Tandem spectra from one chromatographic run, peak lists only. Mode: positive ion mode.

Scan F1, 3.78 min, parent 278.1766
191.0655 : 100
233.1160 : 77
218.0911 : 71
117.0419 : 67
105.0402 : 55
205.0819 : 54
91.0224 : 44
155.0620 : 39
179.0641 : 37
278.1768 : 33
204.0740 : 32
178.0565 : 30
203.0665 : 29
192.0712 : 26

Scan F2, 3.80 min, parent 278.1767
191.0654 : 100
233.1156 : 73
218.0912 : 66
117.0420 : 60
205.0820 : 54
105.0403 : 51
91.0227 : 44
155.0619 : 38
278.1766 : 37
179.0640 : 35
204.0741 : 30
203.0665 : 28
178.0564 : 27
192.0706 : 22

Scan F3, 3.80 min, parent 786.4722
231.1536 : 100
441.3019 : 73
211.1258 : 60
183.1282 : 52
478.2608 : 44
393.2422 : 43
86.0640 : 42
566.3181 : 37
421.2388 : 34
324.2177 : 34
615.3472 : 25
614.8434 : 25
566.8187 : 24
280.1533 : 23

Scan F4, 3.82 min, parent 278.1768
191.0653 : 100
218.0913 : 70
233.1158 : 70
117.0418 : 68
105.0403 : 63
205.0820 : 58
91.0227 : 48
155.0618 : 41
203.0663 : 37
179.0642 : 36
204.0738 : 36
278.1767 : 31
178.0563 : 31
129.0434 : 27

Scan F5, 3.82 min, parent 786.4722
231.1540 : 100
441.3015 : 59
189.0660 : 58
183.1287 : 58
211.1257 : 54
360.1832 : 53
86.0640 : 47
478.2607 : 35
393.2427 : 35
421.2391 : 28
324.2183 : 25
614.8414 : 25
263.1246 : 25
280.1514 : 24

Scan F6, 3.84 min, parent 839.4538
508.2736 : 100
409.2019 : 87
583.3231 : 51
607.3444 : 40
381.2064 : 33
489.2340 : 31
509.2769 : 28
480.2785 : 24
227.0861 : 23
410.2043 : 20
169.1117 : 19
584.3257 : 19
310.1289 : 17
608.3465 : 15

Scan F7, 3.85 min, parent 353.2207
353.2205 : 100
351.2058 : 31
351.1707 : 10
110.0447 : 5
229.0431 : 5
86.0632 : 4
70.0311 : 4
280.1283 : 3
257.0435 : 3
105.0417 : 3
120.0530 : 3
185.0514 : 3
167.0790 : 3
107.0555 : 3

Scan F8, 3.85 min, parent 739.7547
583.3218 : 100
189.0670 : 63
227.0857 : 63
263.1283 : 49
455.2611 : 37
150.0341 : 35
584.3260 : 33
342.1744 : 30
86.0640 : 30
199.0887 : 27
489.2341 : 24
211.1268 : 21
183.1289 : 20
638.3536 : 19

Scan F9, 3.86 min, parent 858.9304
858.9304 : 100
409.2012 : 31
169.1115 : 22
508.2736 : 21
437.1976 : 19
211.1268 : 18
189.0671 : 18
183.1290 : 17
231.1534 : 16
441.3019 : 16
86.0643 : 14
360.1829 : 12
381.2064 : 12
550.2812 : 10

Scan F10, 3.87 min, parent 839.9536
508.2732 : 100
409.2013 : 80
607.3446 : 39
583.3226 : 38
381.2044 : 31
509.2757 : 24
489.2341 : 23
480.2756 : 23
227.0865 : 23
584.3161 : 20
263.1272 : 18
169.1120 : 17
410.2037 : 16
310.1294 : 15

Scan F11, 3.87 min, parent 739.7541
189.0668 : 100
583.3232 : 74
227.0855 : 63
263.1266 : 59
736.4100 : 46
584.3212 : 37
86.0645 : 36
718.3658 : 31
211.1255 : 30
489.2316 : 29
455.2607 : 29
150.0336 : 28
183.1289 : 28
342.1728 : 27

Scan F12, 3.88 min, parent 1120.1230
1120.1221 : 100
489.2357 : 36
211.1266 : 26
340.1771 : 17
183.1285 : 15
360.1813 : 14
1063.0736 : 14
583.3208 : 14
441.3001 : 13
226.1020 : 13
751.4415 : 12
229.1368 : 11
245.0966 : 11
227.0885 : 11

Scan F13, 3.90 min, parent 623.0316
623.0316 : 100
540.0033 : 97
477.9862 : 36
558.0143 : 36
475.9890 : 22
393.9633 : 21
455.9816 : 18
189.0666 : 16
413.9704 : 13
415.9649 : 13
541.0056 : 12
331.9429 : 12
351.9507 : 8
289.9309 : 7

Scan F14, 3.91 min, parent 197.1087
154.0500 : 100
124.0845 : 54
98.0285 : 54
70.0299 : 43
197.1084 : 43
169.1104 : 33
153.0426 : 17
72.0457 : 15
141.1123 : 14
111.9985 : 10
126.0521 : 9
100.0458 : 8
155.0544 : 7
126.0162 : 6

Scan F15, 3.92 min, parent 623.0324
623.0317 : 100
540.0045 : 96
477.9856 : 36
558.0161 : 30
393.9634 : 21
475.9901 : 20
455.9834 : 18
415.9675 : 12
413.9713 : 11
331.9443 : 11
189.0664 : 10
541.0054 : 9
351.9512 : 8
289.9327 : 6

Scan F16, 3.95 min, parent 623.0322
623.0312 : 100
540.0037 : 96
477.9839 : 36
189.0665 : 33
558.0151 : 31
393.9630 : 20
475.9898 : 18
455.9826 : 17
413.9719 : 12
415.9674 : 12
331.9437 : 9
541.0067 : 9
351.9506 : 6
457.9778 : 6

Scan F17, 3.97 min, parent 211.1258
169.0544 : 100
193.0559 : 87
154.0505 : 39
211.1256 : 39
138.1016 : 38
98.0295 : 33
70.0297 : 23
167.0383 : 23
114.0627 : 18
183.1285 : 14
170.0567 : 14
168.0440 : 14
185.0492 : 13
86.0632 : 12

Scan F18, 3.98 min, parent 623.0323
623.0312 : 100
540.0040 : 97
477.9851 : 41
558.0154 : 33
475.9887 : 19
455.9819 : 19
393.9631 : 19
413.9705 : 12
189.0662 : 12
331.9429 : 12
415.9661 : 12
541.0052 : 11
351.9496 : 8
457.9796 : 7

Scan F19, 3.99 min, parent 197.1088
154.0503 : 100
124.0850 : 54
70.0302 : 49
98.0292 : 48
197.1078 : 46
169.1113 : 36
153.0414 : 28
72.0468 : 19
141.1128 : 12
195.0930 : 11
155.0552 : 11
100.0470 : 8
111.9985 : 8
125.0424 : 7

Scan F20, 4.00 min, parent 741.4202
283.0947 : 100
380.1523 : 89
255.0979 : 49
381.1556 : 23
493.2403 : 23
284.0980 : 17
227.1013 : 11
256.1014 : 9
494.2436 : 8
465.2444 : 8
231.1531 : 5
606.3258 : 5

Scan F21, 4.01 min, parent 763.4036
763.4009 : 100
463.2842 : 18
664.3307 : 15
745.3926 : 12
646.3231 : 7
665.3365 : 7
464.2885 : 6
746.3927 : 5
380.1518 : 5
364.2119 : 5
618.3274 : 4
189.0683 : 3
647.3240 : 3
283.0958 : 3

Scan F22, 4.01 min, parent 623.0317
623.0319 : 100
540.0034 : 95
477.9855 : 33
558.0145 : 30
475.9888 : 20
393.9642 : 20
455.9818 : 18
415.9655 : 13
413.9713 : 11
541.0076 : 10
331.9444 : 9
457.9796 : 6
351.9497 : 6
189.0666 : 5

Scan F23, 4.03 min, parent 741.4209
283.0946 : 100
380.1527 : 85
255.0980 : 48
381.1562 : 23
493.2414 : 19
284.0982 : 16
227.1017 : 11
256.1011 : 8
465.2466 : 7
494.2435 : 7
183.1279 : 4

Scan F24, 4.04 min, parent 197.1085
154.0491 : 100
124.0846 : 65
98.0296 : 54
197.1077 : 45
70.0299 : 29
169.1128 : 27
153.0427 : 18
72.0459 : 17
195.0918 : 11
155.0532 : 10
141.1125 : 8
111.9979 : 7
100.0455 : 7
108.0369 : 5

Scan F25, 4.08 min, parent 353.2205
353.2203 : 100
351.2042 : 22
335.2110 : 17
193.0789 : 12
254.1030 : 10
208.0942 : 9
259.1548 : 7
351.1689 : 5
130.9760 : 5
270.1742 : 4
235.1488 : 4
185.1108 : 4
209.0966 : 4
115.0570 : 4

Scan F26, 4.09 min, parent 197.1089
154.0503 : 100
98.0290 : 66
70.0301 : 64
124.0842 : 46
197.1086 : 42
169.1115 : 26
100.0452 : 17
72.0461 : 16
153.0405 : 12
152.0825 : 9
141.1109 : 9
137.0468 : 9
127.0581 : 6
195.0967 : 5

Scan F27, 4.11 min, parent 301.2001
133.0346 : 100
186.1643 : 84
95.0546 : 57
87.0229 : 46
116.0062 : 28
109.0729 : 21
88.0072 : 19
73.9899 : 16
81.0365 : 14
151.1227 : 13
98.9779 : 12
85.0680 : 8
169.1363 : 7
187.1671 : 7

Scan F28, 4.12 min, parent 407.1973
407.1968 : 100
351.1321 : 13
352.1378 : 3
405.2505 : 3
405.2187 : 3
211.1270 : 2
350.1227 : 1
129.0753 : 1
308.1094 : 1
120.0532 : 1
170.0349 : 1
263.0671 : 1
110.0432 : 1
169.0738 : 1

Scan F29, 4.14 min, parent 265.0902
265.0899 : 100
130.9758 : 16
166.9999 : 12
148.9865 : 11
179.0058 : 8
263.0841 : 7
188.9953 : 6
113.0333 : 6
145.9891 : 6
142.9863 : 6
161.0011 : 5
152.9808 : 5
188.0073 : 5
100.9621 : 5

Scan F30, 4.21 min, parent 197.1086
154.0499 : 100
124.0852 : 54
98.0292 : 43
70.0302 : 39
197.1103 : 34
169.1102 : 33
153.0413 : 20
72.0469 : 14
141.1144 : 13
100.0449 : 10
155.0521 : 9
195.0941 : 7
95.0560 : 7
123.0627 : 7

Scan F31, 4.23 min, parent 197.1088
154.0499 : 100
98.0301 : 64
124.0852 : 60
70.0301 : 48
197.1085 : 39
169.1118 : 35
153.0415 : 20
72.0460 : 16
100.0452 : 15
141.1124 : 14
92.9877 : 9
152.0850 : 8
137.0446 : 8
126.0520 : 8

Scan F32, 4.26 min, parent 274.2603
274.2604 : 100
256.2508 : 43
130.9753 : 15
148.9892 : 11
88.0427 : 10
106.0566 : 10
133.0739 : 9
84.0489 : 9
70.0299 : 8
191.0656 : 7
141.0472 : 6
179.0856 : 6
233.1165 : 6
91.0218 : 5

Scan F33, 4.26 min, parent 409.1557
409.1530 : 100
335.1266 : 12
130.9744 : 12
211.1244 : 11
129.0753 : 10
70.0295 : 10
407.2221 : 9
334.1251 : 6
120.0532 : 5
84.0459 : 5
136.0522 : 5
265.0902 : 5
133.0083 : 4
307.1071 : 4

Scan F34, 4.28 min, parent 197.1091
154.0495 : 100
98.0289 : 68
124.0854 : 49
70.0300 : 41
169.1113 : 33
197.1096 : 33
153.0435 : 15
125.0867 : 12
141.1142 : 11
111.9997 : 10
130.9744 : 9
180.0792 : 8
100.0447 : 8
72.0458 : 6

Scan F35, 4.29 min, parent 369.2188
175.0902 : 100
221.1000 : 92
161.0717 : 40
84.9953 : 39
203.0867 : 35
351.2087 : 29
193.1021 : 24
133.0753 : 21
157.0770 : 14
137.0350 : 13
165.0342 : 13
147.0929 : 12
160.0644 : 11
176.0924 : 11

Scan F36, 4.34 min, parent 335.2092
335.2086 : 100
333.1914 : 17
220.1171 : 11
155.0173 : 11
174.1056 : 10
333.1580 : 10
317.1952 : 9
145.0783 : 5
130.9720 : 3
318.2059 : 3
150.9827 : 3
187.0716 : 3
168.9954 : 3
327.1893 : 3

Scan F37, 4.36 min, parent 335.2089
335.2095 : 100
333.1572 : 17
220.1170 : 14
317.1998 : 10
155.0166 : 9
130.9750 : 9
333.1888 : 7
174.1032 : 5
148.9882 : 5
91.0241 : 4
115.0566 : 4
231.0979 : 4
133.0406 : 3
129.0746 : 3

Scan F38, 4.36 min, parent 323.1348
323.1354 : 100
251.1086 : 21
205.0201 : 8
187.0089 : 7
321.1848 : 6
130.9746 : 5
148.9867 : 5
70.0297 : 4
223.0325 : 3

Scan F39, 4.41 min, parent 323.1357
323.1354 : 100
251.1094 : 24
252.1116 : 9
130.9750 : 4
205.0197 : 3
95.0535 : 3
148.9888 : 3
263.1312 : 2
223.0332 : 2
253.1124 : 2
235.1148 : 2
112.9614 : 2

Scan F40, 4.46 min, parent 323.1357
323.1352 : 100
251.1100 : 41
130.9734 : 6
111.9978 : 5
167.0011 : 4
148.9893 : 4
252.1139 : 4
321.1584 : 4
223.0314 : 3
165.0665 : 3
193.0592 : 3
304.1779 : 3
115.0088 : 3
321.1993 : 3

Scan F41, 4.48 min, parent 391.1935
391.1955 : 100
374.1808 : 47
359.1585 : 27
389.2108 : 18
375.1813 : 17
211.0592 : 15
130.9746 : 12
335.1252 : 9
360.1631 : 7
163.0343 : 7
227.0571 : 6
389.2485 : 6
148.9854 : 6
115.0587 : 6

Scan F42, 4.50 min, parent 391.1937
391.1974 : 100
374.1793 : 18
389.2108 : 13
359.1561 : 9
130.9756 : 9
223.0314 : 8
211.0620 : 8
197.1078 : 7
211.9847 : 7
164.9622 : 7
166.9989 : 6
360.1612 : 6
375.1793 : 6
335.1263 : 5

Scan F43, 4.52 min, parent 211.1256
98.0289 : 100
154.0498 : 73
211.1262 : 69
70.0302 : 57
138.1019 : 56
114.0625 : 37
183.1280 : 35
155.1300 : 25
86.0637 : 22
153.0424 : 10
127.0618 : 10
81.0358 : 7
92.9895 : 7
148.9877 : 7

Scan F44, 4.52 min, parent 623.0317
540.0041 : 100
623.0323 : 93
477.9851 : 36
558.0134 : 32
475.9893 : 22
393.9635 : 20
455.9821 : 18
413.9702 : 14
415.9673 : 13
541.0069 : 10
331.9431 : 9
351.9515 : 8
289.9310 : 8
395.9589 : 6

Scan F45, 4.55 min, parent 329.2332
133.0344 : 100
214.1986 : 73
87.0231 : 44
116.0060 : 22
88.0078 : 20
109.0716 : 19
73.9893 : 16
95.0548 : 15
97.0703 : 13
123.0886 : 11
98.9773 : 11
312.2054 : 9
215.2023 : 7
81.0361 : 6

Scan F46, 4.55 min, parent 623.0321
540.0037 : 100
623.0319 : 100
477.9843 : 35
558.0151 : 30
475.9885 : 22
393.9637 : 20
455.9823 : 19
413.9698 : 15
415.9667 : 12
331.9445 : 12
541.0057 : 11
351.9515 : 9
289.9306 : 7
457.9767 : 6

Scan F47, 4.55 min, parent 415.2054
119.0580 : 100
135.0546 : 14
120.0611 : 11
107.0570 : 11

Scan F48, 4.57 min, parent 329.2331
133.0347 : 100
214.1985 : 95
88.0071 : 30
87.0236 : 27
123.0901 : 24
116.0066 : 20
109.0715 : 19
95.0548 : 16
73.9899 : 14
312.2076 : 12
81.0368 : 12
97.9944 : 9
215.2037 : 8
83.0530 : 8

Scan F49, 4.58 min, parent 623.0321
540.0037 : 100
623.0315 : 98
477.9850 : 36
558.0146 : 33
475.9896 : 22
393.9629 : 22
455.9824 : 18
415.9660 : 14
413.9700 : 11
541.0064 : 10
331.9437 : 9
351.9501 : 8
289.9298 : 5
457.9768 : 5

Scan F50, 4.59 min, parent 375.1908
358.1874 : 100
375.1904 : 93
343.1630 : 69
359.1899 : 28
344.1662 : 19
211.0601 : 18
319.1251 : 12
179.0307 : 9
302.1216 : 7
360.1884 : 7
154.9929 : 5
195.0635 : 5
345.1625 : 4

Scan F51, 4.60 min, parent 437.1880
397.1727 : 100
437.1873 : 53
398.1756 : 23
415.1842 : 21
435.2618 : 5

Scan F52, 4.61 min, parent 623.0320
540.0038 : 100
623.0315 : 86
477.9837 : 38
558.0141 : 31
393.9629 : 21
475.9890 : 19
455.9833 : 18
415.9654 : 14
413.9701 : 14
331.9431 : 13
541.0063 : 11
351.9506 : 7
457.9768 : 6
289.9297 : 6

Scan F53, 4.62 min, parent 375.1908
375.1902 : 100
358.1872 : 100
343.1629 : 63
359.1906 : 29
211.0604 : 19
344.1660 : 17
319.1256 : 12
179.0311 : 8
302.1221 : 7
360.1872 : 7
154.9924 : 5
195.0634 : 4

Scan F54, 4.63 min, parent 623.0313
623.0318 : 100
540.0033 : 95
477.9838 : 37
558.0148 : 30
393.9626 : 22
475.9897 : 20
455.9821 : 20
415.9656 : 14
413.9711 : 13
541.0067 : 11
331.9432 : 11
351.9511 : 7
289.9290 : 6
457.9763 : 6

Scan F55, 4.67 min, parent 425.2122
266.1145 : 100
185.0497 : 22
267.1175 : 21
213.0481 : 14
130.9750 : 13
248.1019 : 11
148.9884 : 8
167.0375 : 6
280.1293 : 5
195.0352 : 4
214.0513 : 4

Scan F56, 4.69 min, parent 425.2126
266.1140 : 100
130.9739 : 50
185.0508 : 36
148.9890 : 28
267.1180 : 27
213.0487 : 22
166.9992 : 17
248.1028 : 14
167.0382 : 11
280.1333 : 8
393.9668 : 7
195.0360 : 6
413.9668 : 6
223.0320 : 6

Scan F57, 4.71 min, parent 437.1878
437.1883 : 100
435.2656 : 17
390.0756 : 8
326.1935 : 7
130.9755 : 7
229.1401 : 7
211.1250 : 6
140.0431 : 5
303.1066 : 5
135.0900 : 5
123.0896 : 5
223.0400 : 5
120.0515 : 5

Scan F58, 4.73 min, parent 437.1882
437.1851 : 100
229.1395 : 13
130.9752 : 13
303.1141 : 12
435.2711 : 12
211.1263 : 9
183.1295 : 7
120.0522 : 7
205.0199 : 7
112.0006 : 7
408.0852 : 7
129.0774 : 6
187.0085 : 6
148.9889 : 6

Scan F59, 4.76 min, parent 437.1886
437.1876 : 100
435.2645 : 20
326.1927 : 15
229.1370 : 11
303.1075 : 10
211.1276 : 10
205.0218 : 8
70.0308 : 8
110.0418 : 6
84.0476 : 6
109.0723 : 6
390.1078 : 6
130.9760 : 6
333.1885 : 5

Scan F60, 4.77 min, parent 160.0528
130.0391 : 100
143.0478 : 42
160.0523 : 37
115.0266 : 31
132.0543 : 26
117.0294 : 23
92.9880 : 21
131.0442 : 14
82.9466 : 12
120.0290 : 8
116.0279 : 8
128.0198 : 7
91.0214 : 7
112.9631 : 7

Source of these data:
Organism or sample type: Staphylococcus sp.
Instrument: impact HD
Sample: medium: TSB; extract: SPE HLB, 100% MeOH elution; setting: human skin isolate; material: culture extract of skin isolate
Study: Human Skin Microbiome Isolates
Repository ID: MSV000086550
